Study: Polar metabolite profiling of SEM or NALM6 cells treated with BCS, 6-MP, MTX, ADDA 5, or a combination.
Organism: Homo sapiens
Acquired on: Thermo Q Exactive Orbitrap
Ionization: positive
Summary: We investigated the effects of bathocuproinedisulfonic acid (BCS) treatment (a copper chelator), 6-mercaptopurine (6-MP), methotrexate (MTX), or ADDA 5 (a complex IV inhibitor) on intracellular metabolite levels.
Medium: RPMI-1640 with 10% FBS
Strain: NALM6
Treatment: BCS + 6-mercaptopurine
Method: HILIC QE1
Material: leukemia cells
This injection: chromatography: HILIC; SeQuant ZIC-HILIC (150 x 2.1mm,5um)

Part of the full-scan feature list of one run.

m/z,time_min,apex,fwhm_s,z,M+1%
772.583,1.96,1.3e6,24,-,-
748.525,1.96,1.0e6,16,1,52
796.582,1.96,9.9e5,14,1,53
746.604,1.99,3.5e6,21,-,-
474.009,1.99,3.1e6,11,1,20
756.553,1.99,1.5e6,21,1,43
730.537,1.99,1.4e6,22,-,-
442.037,2.01,4.8e6,11,1,13
446.992,2.01,2.0e6,10,1,15
311.185,2.04,6.2e6,10,1,17
239.127,2.04,1.6e6,11,-,-
870.995,2.04,1.1e6,10,-,-
732.553,2.06,1.6e7,22,1,43
703.574,2.06,1.1e7,19,1,46
734.567,2.06,6.5e6,21,1,41
718.573,2.06,4.5e6,21,1,39
352.160,2.06,3.5e6,8,1,14
701.558,2.06,2.1e6,19,1,41
475.087,2.06,1.9e6,13,1,25
706.537,2.06,1.9e6,21,1,48
441.126,2.06,1.9e6,11,1,35
747.608,2.06,1.7e6,19,1,28
399.250,2.06,1.6e6,13,1,23
530.287,2.06,1.5e6,11,1,22
84.509,2.06,1.5e6,17,-,-
747.571,2.06,1.5e6,21,1,35
184.073,2.06,1.5e6,29,-,-
338.341,2.06,1.3e6,14,1,26
763.595,2.06,1.3e6,21,-,-
84.507,2.06,1.2e6,22,-,-
356.242,2.06,1.1e6,10,-,-
797.623,2.06,1.1e6,18,-,-
384.771,2.06,1.0e6,13,-,-
393.285,2.09,2.0e7,10,1,21
376.259,2.09,1.3e7,10,1,24
449.348,2.09,1.3e7,11,1,29
421.317,2.09,5.9e6,10,1,24
434.312,2.09,5.0e6,11,1,21
264.078,2.09,3.0e6,11,1,14
171.138,2.09,2.0e6,13,-,-
502.292,2.09,1.5e6,13,1,31
572.334,2.09,1.4e6,13,1,33
275.112,2.09,1.2e6,8,-,-
335.105,2.12,6.3e6,10,1,19
149.059,2.12,5.5e6,14,1,10
370.046,2.12,3.4e6,10,1,19
380.163,2.12,2.7e6,11,1,20
330.054,2.12,2.4e6,13,1,13
357.087,2.12,1.2e6,10,-,-
124.087,2.14,2.4e8,22,-,-
160.042,2.14,5.8e6,10,1,6
176.070,2.14,3.1e6,10,1,11
125.084,2.14,2.6e6,17,-,-
315.122,2.14,1.1e6,13,-,-
85.076,2.14,1.0e6,10,-,-
226.180,2.17,2.0e7,8,1,13
244.190,2.17,9.3e6,10,1,12
459.067,2.17,3.1e6,13,1,24
544.339,2.17,2.3e6,13,1,36
403.124,2.17,2.3e6,13,1,16
243.182,2.17,1.9e6,13,-,-
198.185,2.17,1.5e6,13,-,-
289.248,2.17,1.4e6,10,-,-
163.075,2.17,1.4e6,14,-,-
180.174,2.17,1.0e6,10,-,-
124.092,2.17,1.0e6,6,-,-
348.064,2.20,2.7e7,13,1,16
496.339,2.20,3.6e6,10,1,32
524.371,2.20,3.3e6,16,1,33
212.164,2.20,3.2e6,8,-,-
522.355,2.20,2.3e6,13,1,33
380.036,2.20,2.3e6,10,1,13
450.096,2.20,1.7e6,10,-,-
309.226,2.20,1.6e6,10,-,-
230.175,2.20,1.4e6,8,-,-
378.075,2.20,1.4e6,13,-,-
431.101,2.20,1.3e6,10,1,20
320.069,2.20,1.2e6,8,-,-
251.185,2.22,5.7e6,6,1,14
74.096,2.22,5.1e6,14,-,-
228.195,2.22,3.5e6,13,1,17
296.131,2.22,2.1e6,18,1,20
584.107,2.22,1.7e6,6,1,29
515.068,2.22,1.5e6,10,1,29
336.155,2.25,6.9e6,8,1,17
405.140,2.25,2.1e6,11,1,21
237.169,2.25,1.6e6,6,-,-
198.148,2.25,1.3e6,5,-,-
388.253,2.25,1.3e6,6,-,-
432.280,2.25,1.1e6,6,-,-
331.139,2.25,1.1e6,8,-,-
432.085,2.28,5.3e6,8,1,19
460.080,2.28,4.8e6,8,1,24
398.047,2.28,4.8e6,14,1,18
338.098,2.28,2.9e6,6,-,-
447.096,2.28,2.5e6,6,1,18
336.081,2.28,2.1e6,8,-,-
222.123,2.28,2.1e6,10,-,-
350.080,2.28,2.0e6,8,-,-
344.227,2.28,1.9e6,5,-,-
222.031,2.28,1.2e6,6,-,-
336.064,2.30,6.9e6,13,1,14
521.083,2.30,6.6e6,21,1,37
300.201,2.30,1.3e6,10,-,-
423.150,2.30,1.1e6,16,-,-
289.066,2.33,2.1e6,11,-,-
273.071,2.33,1.4e6,10,-,-
252.097,2.36,1.0e6,13,-,-
249.134,2.38,8.5e6,11,1,13
255.061,2.38,9.9e5,18,-,-
239.066,2.41,2.3e8,18,1,11
195.076,2.41,1.7e7,18,1,11
133.076,2.41,3.0e6,18,1,11
241.081,2.41,2.7e6,18,1,12
151.086,2.41,2.3e6,19,-,-
248.102,2.41,2.1e6,16,1,13
323.087,2.41,2.1e6,22,1,16
404.075,2.41,1.9e6,13,-,-
261.134,2.41,1.7e6,13,1,14
341.097,2.41,1.7e6,21,-,-
212.095,2.41,1.6e6,21,-,-
240.063,2.41,1.4e6,16,-,-
232.108,2.41,1.4e6,14,-,-
193.060,2.41,1.2e6,14,-,-
283.030,2.41,1.0e6,18,-,-
325.102,2.44,1.8e7,13,1,15
239.148,2.44,3.7e6,13,1,11
279.097,2.44,3.5e6,18,1,18
554.107,2.44,2.0e6,22,1,30
296.123,2.44,1.3e6,16,-,-
278.113,2.44,1.1e6,30,-,-
247.118,2.44,1.0e6,16,-,-
238.082,2.46,7.4e6,11,1,14
124.063,2.46,6.9e6,6,1,10
388.057,2.46,4.3e6,16,1,15
347.081,2.46,2.0e6,21,1,15
322.103,2.46,1.0e6,30,-,-
366.075,2.52,4.7e7,19,1,16
195.122,2.52,1.1e7,16,1,8
124.063,2.52,8.6e6,11,1,8
192.159,2.52,7.2e6,16,1,10
250.118,2.52,5.8e6,22,1,13
177.065,2.52,3.6e6,19,1,9
269.112,2.52,3.2e6,13,1,15
340.113,2.52,2.9e6,35,-,-
121.076,2.52,2.8e6,6,-,-
295.092,2.52,1.4e6,27,-,-
179.081,2.52,1.4e6,21,-,-
294.054,2.54,4.4e6,18,1,12
227.066,2.54,3.1e6,21,1,8
178.097,2.54,2.8e6,14,1,12
184.060,2.54,1.7e6,14,-,-
167.074,2.54,1.6e6,11,-,-
237.098,2.54,1.6e6,10,-,-
124.082,2.54,1.6e6,11,-,-
176.081,2.54,1.4e6,14,-,-
167.081,2.57,2.1e8,10,-,-
355.113,2.57,2.4e7,14,1,17
137.071,2.57,1.1e7,16,1,7
212.055,2.57,2.0e6,26,-,-
167.081,2.65,3.4e8,10,1,9
149.071,2.65,3.1e7,18,1,9
121.076,2.65,1.0e7,11,1,7
377.095,2.65,7.7e6,14,1,17
114.091,2.65,3.5e6,11,-,-
136.063,2.65,3.4e6,13,-,-
267.097,2.65,2.5e6,18,1,15
210.069,2.65,2.2e6,11,-,-
341.141,2.65,2.2e6,10,1,18
138.078,2.65,2.0e6,11,-,-
139.086,2.65,2.0e6,13,-,-
206.092,2.65,1.9e6,22,1,15
120.068,2.65,1.7e6,16,-,-
190.097,2.65,1.6e6,24,-,-
417.020,2.65,1.5e6,19,1,19
236.103,2.65,1.2e6,18,-,-
208.108,2.65,1.0e6,32,-,-
168.078,2.68,2.4e6,16,-,-
167.089,2.68,2.2e6,14,-,-
124.090,2.68,1.3e6,18,-,-
138.055,2.68,1.0e6,13,-,-
217.081,2.68,1.0e6,13,-,-
124.082,2.70,1.5e6,5,-,-
169.097,2.73,1.1e7,13,1,8
251.102,2.73,3.7e6,21,1,19
547.058,2.73,1.4e6,29,-,-
124.092,2.73,1.1e6,10,-,-
197.092,2.76,1.2e7,14,1,9
125.071,2.76,5.9e6,13,1,7
151.096,2.76,5.8e6,11,1,6
74.096,2.76,3.9e6,26,-,-
470.032,2.76,2.1e6,32,1,20
215.102,2.76,1.8e6,16,-,-
189.113,2.76,1.4e6,11,-,-
396.085,2.76,1.3e6,21,1,22
82.052,2.76,1.2e6,8,-,-
168.123,2.76,1.2e6,11,-,-
351.064,2.76,1.1e6,13,-,-
355.005,2.76,1.0e6,14,-,-
266.113,2.78,2.5e6,16,1,12
268.129,2.78,1.8e6,18,1,16
227.102,2.78,1.3e6,32,-,-
199.107,2.78,1.2e6,13,-,-
298.097,2.78,1.1e6,11,-,-
341.043,2.78,1.1e6,14,-,-
153.066,2.78,1.0e6,26,-,-
443.092,2.78,1.0e6,26,1,21
283.092,2.78,9.9e5,16,-,-
183.076,2.81,1.0e7,14,1,9
214.071,2.81,2.6e6,16,1,11
335.105,2.81,2.4e6,32,1,18
225.087,2.81,1.2e6,18,-,-
124.063,2.86,7.2e6,14,-,-
167.038,2.86,1.1e6,11,-,-
256.092,2.89,2.0e6,18,1,15
155.081,2.92,2.9e7,11,1,8
186.076,2.92,8.2e6,21,1,9
111.055,2.92,5.5e6,11,1,5
297.107,2.92,2.0e6,27,1,15
211.071,2.92,1.2e6,18,-,-
212.102,2.92,1.1e6,24,-,-
394.124,2.92,1.1e6,30,-,-
279.058,3.00,3.8e6,16,1,12
382.070,3.00,1.5e6,30,1,19
79.021,3.02,4.6e7,10,1,2
450.933,3.02,4.3e6,21,1,18
445.108,3.02,3.2e6,37,1,19
123.055,3.02,3.2e6,13,1,6
477.950,3.02,3.0e6,29,1,20
325.102,3.02,2.5e6,14,-,-
466.907,3.02,2.3e6,18,1,18
228.097,3.02,2.2e6,11,-,-
79.021,3.08,3.6e7,14,1,3
313.102,3.08,4.3e6,16,1,15
373.123,3.08,3.6e6,22,-,-
141.065,3.08,3.2e6,14,1,7
168.065,3.08,2.2e6,16,1,9
259.081,3.08,1.5e6,40,-,-
240.080,3.08,1.4e6,13,-,-
214.090,3.08,1.2e6,46,-,-
873.921,3.08,1.2e6,10,1,36
220.117,3.08,1.2e6,52,-,-
98.071,3.10,1.5e7,30,-,-
99.079,3.10,2.9e6,19,-,-
165.066,3.10,2.9e6,19,1,9
123.079,3.10,2.8e6,8,-,-
100.063,3.10,2.5e6,11,-,-
81.045,3.10,1.7e6,22,-,-
85.039,3.10,1.5e6,21,-,-
201.087,3.10,1.3e6,22,-,-
140.082,3.10,1.1e6,53,-,-
125.090,3.13,1.9e7,19,1,3
124.091,3.13,2.3e6,22,-,-
124.082,3.13,1.4e6,16,-,-
257.076,3.16,1.3e8,40,1,11
213.086,3.16,1.3e7,43,-,-
195.076,3.16,9.6e6,21,-,-
83.060,3.16,3.5e6,16,-,-
177.065,3.16,2.5e6,19,1,10
102.055,3.16,1.9e6,13,-,-
185.092,3.21,2.9e8,16,1,8
121.076,3.21,2.8e6,22,1,10
186.089,3.21,1.7e6,16,-,-
139.086,3.21,1.3e6,17,-,-
124.087,3.24,3.4e8,29,1,6
125.084,3.24,3.3e6,22,1,7
124.082,3.26,2.2e6,22,-,-
140.070,3.29,2.2e6,8,-,-
120.068,3.29,2.1e6,16,-,-
169.060,3.31,1.4e6,17,-,-
166.097,3.34,1.3e8,35,1,9
445.977,3.34,5.7e7,52,1,16
149.071,3.34,2.9e7,29,1,9
359.108,3.34,1.2e7,16,1,15
190.097,3.34,7.3e6,33,1,12
196.060,3.34,2.2e6,38,-,-
253.104,3.34,1.8e6,121,-,-
215.102,3.37,2.1e7,35,1,11
202.071,3.37,5.6e6,16,1,10
170.081,3.37,3.6e6,14,1,10
184.060,3.37,3.0e6,14,1,9
260.112,3.37,2.0e6,16,1,12
142.050,3.37,1.4e6,14,-,-
167.094,3.37,1.3e6,21,-,-
410.940,3.37,1.3e6,33,-,-
124.090,3.37,1.3e6,16,-,-
144.065,3.37,1.1e6,14,-,-
136.087,3.37,1.1e6,17,-,-
156.076,3.39,1.2e6,17,-,-
171.076,3.42,5.6e6,19,-,-
99.079,3.45,2.8e6,11,-,-
113.071,3.47,4.5e7,13,1,6
95.060,3.47,5.8e6,13,1,5
143.081,3.47,4.4e6,8,-,-
127.086,3.47,4.0e6,6,-,-
271.092,3.47,1.4e6,21,-,-
153.066,3.47,1.3e6,36,-,-
343.113,3.50,2.0e7,25,1,14
174.076,3.50,4.6e6,33,1,9
448.976,3.50,1.1e6,52,-,-
125.090,3.55,1.8e7,27,-,-
125.084,3.55,2.9e6,10,-,-
127.086,3.58,4.8e6,13,1,7
285.053,3.58,1.1e6,35,1,15
124.082,3.63,1.5e6,14,-,-
232.081,3.68,5.7e7,13,1,10
172.060,3.68,5.4e6,14,1,8
214.070,3.68,4.8e6,16,1,11
180.086,3.68,3.6e6,22,1,7
157.097,3.68,1.7e6,19,-,-
140.034,3.68,1.1e6,14,-,-
197.092,3.71,1.8e6,22,-,-
124.089,3.74,2.1e6,6,-,-
123.079,3.74,2.1e6,8,-,-
100.063,3.76,1.4e6,6,-,-
85.039,3.76,1.1e6,6,-,-
143.081,3.79,1.3e7,17,1,6
814.932,3.79,2.5e6,97,1,35
104.070,3.79,2.2e6,19,-,-
304.299,3.79,2.0e6,27,1,22
125.071,3.79,1.3e6,67,-,-
176.113,3.82,1.5e7,25,-,-
166.086,3.82,1.0e7,25,1,11
120.081,3.82,8.6e6,25,1,8
129.104,3.82,6.7e6,25,-,-
418.960,3.82,2.4e6,97,1,17
172.106,3.82,1.7e6,27,-,-
245.113,3.82,1.2e6,40,-,-
175.110,3.82,1.1e6,29,-,-
287.123,3.82,1.1e6,46,1,15
136.061,3.84,4.1e6,16,1,5
180.065,3.90,9.5e6,24,1,10
198.076,3.90,1.5e6,25,1,11
204.086,3.92,1.7e7,17,1,8
130.050,3.92,2.2e6,17,-,-
162.055,3.92,9.9e5,32,-,-
117.085,3.95,5.0e6,16,1,4
289.055,4.00,6.4e6,22,1,12
230.113,4.00,3.2e6,22,1,11
809.977,4.03,6.2e6,67,-,-
156.065,4.06,3.0e6,30,1,8
241.027,4.06,2.8e6,57,-,-
157.060,4.11,5.2e6,54,-,-
184.060,4.16,2.4e6,25,1,10
278.086,4.16,2.0e6,17,1,12
395.971,4.19,1.2e7,6,1,14
365.997,4.19,1.8e6,6,-,-
156.011,4.19,1.5e6,10,-,-
184.006,4.19,1.1e6,11,-,-
74.060,4.21,1.6e6,16,-,-
201.087,4.24,3.1e7,21,1,8
183.076,4.24,7.5e6,19,1,9
165.066,4.24,9.9e5,32,-,-
98.071,4.27,1.1e7,11,-,-
168.065,4.27,4.6e6,6,-,-
86.096,4.27,4.3e6,13,-,-
100.063,4.27,4.1e6,6,-,-
85.039,4.27,2.8e6,6,-,-
81.045,4.27,1.5e6,11,-,-
72.068,4.27,1.2e6,6,-,-
155.081,4.29,2.3e6,35,1,10
124.063,4.29,1.8e6,17,-,-
185.092,4.32,2.9e7,19,1,9
148.060,4.32,1.4e7,25,1,5
173.092,4.35,1.5e7,22,1,8
186.076,4.37,4.4e7,16,1,9
168.065,4.37,1.3e7,11,1,8
138.055,4.37,4.0e6,14,1,7
810.980,4.37,2.5e6,67,-,-
79.021,4.48,1.0e6,81,-,-
124.087,4.51,1.8e8,21,-,-
123.079,4.51,2.0e6,17,-,-
125.084,4.51,1.9e6,25,-,-
395.971,4.58,1.8e7,6,1,14
111.055,4.58,3.7e6,21,1,7
255.043,4.58,3.4e6,17,1,9
168.011,4.58,3.3e6,6,-,-
364.989,4.58,2.5e6,8,-,-
365.997,4.58,2.1e6,6,-,-
179.092,4.58,1.6e6,10,-,-
156.011,4.58,1.6e6,6,-,-
367.005,4.58,1.5e6,13,-,-
336.023,4.58,1.5e6,19,-,-
378.968,4.58,1.5e6,65,-,-
612.999,4.58,1.3e6,6,-,-
184.006,4.58,1.1e6,6,-,-
610.983,4.58,9.9e5,8,-,-
414.005,4.61,6.0e7,67,1,16
129.066,4.64,1.4e6,24,-,-
811.975,4.64,1.4e6,67,-,-
132.102,4.66,1.7e7,37,-,-
139.119,4.66,8.2e6,35,-,-
99.079,4.66,1.6e6,17,-,-
438.059,4.69,2.6e7,10,1,19
415.097,4.69,9.9e6,14,1,17
287.087,4.69,6.4e6,10,1,14
431.092,4.69,2.9e6,11,1,19
285.071,4.69,2.3e6,10,1,12
246.060,4.69,1.3e6,8,-,-
245.076,4.72,2.1e6,16,1,9
